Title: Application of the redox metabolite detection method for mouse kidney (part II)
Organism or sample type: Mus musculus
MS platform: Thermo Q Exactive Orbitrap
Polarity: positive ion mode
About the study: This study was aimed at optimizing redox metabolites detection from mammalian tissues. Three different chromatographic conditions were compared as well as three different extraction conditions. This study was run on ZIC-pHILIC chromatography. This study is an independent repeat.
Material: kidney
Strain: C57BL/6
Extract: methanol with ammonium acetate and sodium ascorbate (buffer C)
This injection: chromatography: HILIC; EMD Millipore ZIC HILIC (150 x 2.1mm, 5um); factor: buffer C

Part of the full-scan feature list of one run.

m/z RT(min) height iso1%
90.281 1.76 1.2e5 -
576.465 1.79 8.9e5 46
87.174 1.79 3.3e5 -
758.220 1.79 3.2e5 -
654.332 1.79 2.6e5 -
518.493 1.79 2.6e5 -
682.364 1.79 2.5e5 -
760.513 1.79 2.2e5 -
452.394 1.79 1.9e5 -
750.540 1.81 1.1e6 36
738.507 1.81 9.1e5 63
344.261 1.81 7.5e5 -
788.521 1.81 7.4e5 56
762.506 1.81 7.1e5 -
858.600 1.81 6.9e5 -
90.956 1.81 5.7e5 -
90.954 1.81 5.3e5 -
797.587 1.81 4.6e5 -
754.538 1.81 4.3e5 -
852.552 1.81 4.2e5 -
538.164 1.81 3.6e5 -
92.509 1.81 3.3e5 -
87.839 1.81 3.0e5 -
92.507 1.81 2.9e5 -
718.540 1.81 2.5e5 -
92.395 1.81 2.5e5 -
628.195 1.81 2.4e5 -
92.956 1.81 2.2e5 -
85.170 1.81 2.1e5 -
92.620 1.81 2.1e5 -
85.169 1.81 1.9e5 -
92.396 1.81 1.8e5 -
82.279 1.81 1.6e5 -
536.165 1.83 1.0e6 -
820.583 1.83 8.4e5 69
88.286 1.83 5.4e5 -
880.584 1.83 4.3e5 -
805.593 1.83 3.9e5 -
84.507 1.83 3.0e5 -
87.510 1.83 2.5e5 -
87.951 1.83 2.0e5 -
89.393 1.83 1.8e5 -
86.838 1.83 1.7e5 -
91.769 1.83 1.7e5 -
864.589 1.86 1.0e6 65
878.568 1.86 8.3e5 56
684.202 1.86 6.9e5 66
89.954 1.86 5.3e5 -
752.558 1.86 5.1e5 42
537.507 1.86 4.1e5 -
84.949 1.86 3.2e5 -
91.066 1.86 3.0e5 -
89.842 1.88 1.1e6 -
772.583 1.88 8.4e5 39
537.166 1.88 6.3e5 -
84.507 1.88 5.9e5 -
771.605 1.88 4.9e5 -
788.555 1.88 4.8e5 54
860.613 1.88 4.6e5 55
740.557 1.88 4.5e5 59
399.251 1.88 3.9e5 -
92.285 1.88 3.6e5 -
585.270 1.88 3.3e5 -
754.571 1.88 3.2e5 -
92.283 1.88 3.1e5 -
90.176 1.88 2.8e5 -
201.641 1.88 2.8e5 -
86.726 1.88 2.8e5 -
716.556 1.88 2.7e5 -
822.562 1.88 2.6e5 -
90.843 1.88 2.5e5 -
297.082 1.88 2.4e5 -
90.842 1.88 2.4e5 -
85.062 1.88 2.4e5 -
86.508 1.88 2.3e5 -
81.393 1.88 2.1e5 -
86.506 1.88 1.9e5 -
89.394 1.88 1.9e5 -
85.174 1.88 1.9e5 -
84.061 1.88 1.6e5 -
84.396 1.91 9.7e5 -
718.574 1.91 9.7e5 60
822.596 1.91 9.1e5 53
720.554 1.91 8.3e5 -
89.840 1.91 7.8e5 -
778.538 1.91 7.7e5 56
744.554 1.91 7.7e5 47
742.574 1.91 7.6e5 53
84.395 1.91 7.5e5 -
81.618 1.91 7.3e5 -
87.176 1.91 6.6e5 -
746.568 1.91 6.6e5 48
90.066 1.91 6.5e5 -
92.733 1.91 4.8e5 -
84.620 1.91 4.8e5 -
87.399 1.91 4.5e5 -
90.065 1.91 4.5e5 -
445.334 1.91 4.4e5 -
88.288 1.91 4.1e5 -
716.522 1.91 4.1e5 -
84.619 1.91 4.0e5 -
81.730 1.91 3.9e5 -
84.950 1.91 3.7e5 -
87.173 1.91 3.6e5 -
844.524 1.91 3.6e5 -
92.731 1.91 3.5e5 -
87.287 1.91 3.4e5 -
859.604 1.91 3.4e5 -
81.728 1.91 3.1e5 -
87.398 1.91 3.1e5 -
798.594 1.91 3.0e5 -
762.541 1.91 3.0e5 -
86.728 1.91 2.9e5 -
92.844 1.91 2.9e5 -
87.511 1.91 2.8e5 -
91.067 1.91 2.8e5 -
198.146 1.91 2.8e5 -
87.286 1.91 2.7e5 -
85.398 1.91 2.6e5 -
81.394 1.91 2.6e5 -
392.254 1.91 2.6e5 -
92.843 1.91 2.4e5 -
85.397 1.91 2.1e5 -
85.061 1.91 1.9e5 -
313.143 1.91 1.8e5 -
84.060 1.91 1.8e5 -
781.590 1.91 1.7e5 -
78.174 1.93 9.9e5 -
124.087 1.93 9.3e5 -
720.589 1.93 8.3e5 -
81.617 1.93 5.5e5 -
839.628 1.93 3.6e5 -
726.535 1.93 3.3e5 -
78.061 1.93 2.6e5 -
312.229 1.93 2.5e5 -
554.288 1.93 2.5e5 -
92.619 1.93 2.1e5 -
85.173 1.93 1.8e5 -
332.206 1.95 1.0e6 -
77.950 1.95 6.7e5 -
796.582 1.95 6.4e5 -
260.149 1.95 4.0e5 -
689.559 1.98 8.6e5 39
343.331 1.98 5.9e5 -
90.066 1.98 5.1e5 -
623.317 1.98 5.1e5 -
645.303 1.98 5.0e5 -
287.148 1.98 4.6e5 -
341.316 1.98 4.2e5 -
570.282 1.98 3.7e5 -
78.062 1.98 2.9e5 -
361.273 2.00 9.4e5 -
296.258 2.00 8.4e5 -
546.283 2.00 8.3e5 -
480.404 2.00 7.8e5 -
294.242 2.00 4.2e5 -
555.292 2.00 3.5e5 -
243.122 2.00 3.4e5 -
904.588 2.00 2.2e5 -
464.313 2.03 1.0e6 -
621.303 2.03 9.7e5 -
78.173 2.03 9.3e5 -
570.354 2.03 8.7e5 -
345.274 2.03 8.1e5 -
280.263 2.03 7.9e5 -
603.292 2.03 5.8e5 -
77.949 2.03 5.3e5 -
268.154 2.03 5.0e5 -
78.286 2.03 4.8e5 -
692.558 2.03 4.4e5 -
498.283 2.03 3.9e5 -
662.329 2.03 3.4e5 -
811.667 2.05 8.6e5 70
482.420 2.05 5.8e5 -
721.557 2.05 3.4e5 -
638.330 2.05 3.0e5 -
172.133 2.05 2.0e5 -
331.205 2.08 1.0e6 -
294.126 2.08 9.5e5 -
361.095 2.08 8.2e5 -
414.358 2.08 6.3e5 -
474.358 2.08 6.1e5 -
350.190 2.08 6.0e5 -
785.652 2.08 5.1e5 -
510.392 2.10 8.2e5 -
506.360 2.10 7.7e5 -
272.131 2.10 7.3e5 -
466.329 2.10 7.0e5 -
548.371 2.10 6.7e5 -
813.681 2.10 5.3e5 -
252.078 2.12 9.0e5 -
613.351 2.12 8.5e5 -
514.193 2.12 8.4e5 -
264.180 2.12 7.0e5 -
675.543 2.12 5.3e5 -
396.311 2.15 1.0e6 -
519.325 2.15 7.1e5 -
151.031 2.17 9.8e5 -
166.042 2.20 9.8e5 -
91.769 2.20 4.9e5 -
